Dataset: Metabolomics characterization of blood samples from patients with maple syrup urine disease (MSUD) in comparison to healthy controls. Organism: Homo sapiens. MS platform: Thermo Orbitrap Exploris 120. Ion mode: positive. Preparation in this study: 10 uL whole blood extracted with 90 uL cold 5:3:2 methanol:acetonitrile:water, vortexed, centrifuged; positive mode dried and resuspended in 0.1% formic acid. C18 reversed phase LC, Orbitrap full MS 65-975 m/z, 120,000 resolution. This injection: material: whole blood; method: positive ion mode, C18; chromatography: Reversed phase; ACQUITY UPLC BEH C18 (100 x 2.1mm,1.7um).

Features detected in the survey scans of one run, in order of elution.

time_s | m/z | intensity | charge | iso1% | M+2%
156 | 241.154 | 1.8e6 | - | - | -
156 | 330.167 | 1.3e6 | 2 | 32 | -
157 | 280.128 | 1.9e6 | - | - | -
157 | 146.117 | 9.2e6 | 1 | 9 | -
157 | 358.196 | 1.3e6 | - | - | -
157 | 141.006 | 9.3e5 | - | - | -
157 | 490.742 | 8.2e5 | - | - | -
157 | 253.118 | 7.9e5 | - | - | -
157 | 188.076 | 1.2e6 | - | - | -
157 | 101.025 | 1.2e6 | - | - | -
158 | 84.067 | 1.4e6 | - | - | -
158 | 338.134 | 2.3e6 | - | - | -
158 | 84.084 | 1.4e6 | - | - | -
158 | 209.165 | 1.3e6 | - | - | -
158 | 308.686 | 1.2e6 | 2 | 39 | -
158 | 272.233 | 1.0e6 | - | - | -
158 | 124.041 | 9.3e5 | - | - | -
158 | 120.024 | 9.0e5 | - | - | -
158 | 235.107 | 8.2e5 | - | - | -
159 | 123.055 | 3.7e6 | - | - | -
159 | 337.150 | 1.2e6 | - | - | -
159 | 95.049 | 1.1e6 | - | - | -
159 | 102.034 | 1.1e6 | - | - | -
159 | 160.082 | 8.2e5 | - | - | -
160 | 84.095 | 1.6e6 | - | - | -
160 | 74.531 | 1.0e6 | - | - | -
160 | 230.123 | 8.0e5 | - | - | -
160 | 130.065 | 1.0e7 | 1 | 11 | -
160 | 330.201 | 2.0e6 | - | - | -
160 | 223.107 | 1.6e6 | - | - | -
160 | 231.170 | 1.4e6 | - | - | -
160 | 239.148 | 9.9e5 | - | - | -
161 | 273.071 | 4.1e6 | 1 | 14 | -
161 | 365.181 | 1.2e6 | - | - | -
161 | 171.070 | 9.5e5 | - | - | -
161 | 263.043 | 9.2e5 | - | - | -
161 | 114.073 | 1.1e7 | - | - | -
161 | 463.227 | 2.5e6 | 3 | 70 | -
161 | 115.054 | 2.0e6 | - | - | -
161 | 206.094 | 1.4e6 | - | - | -
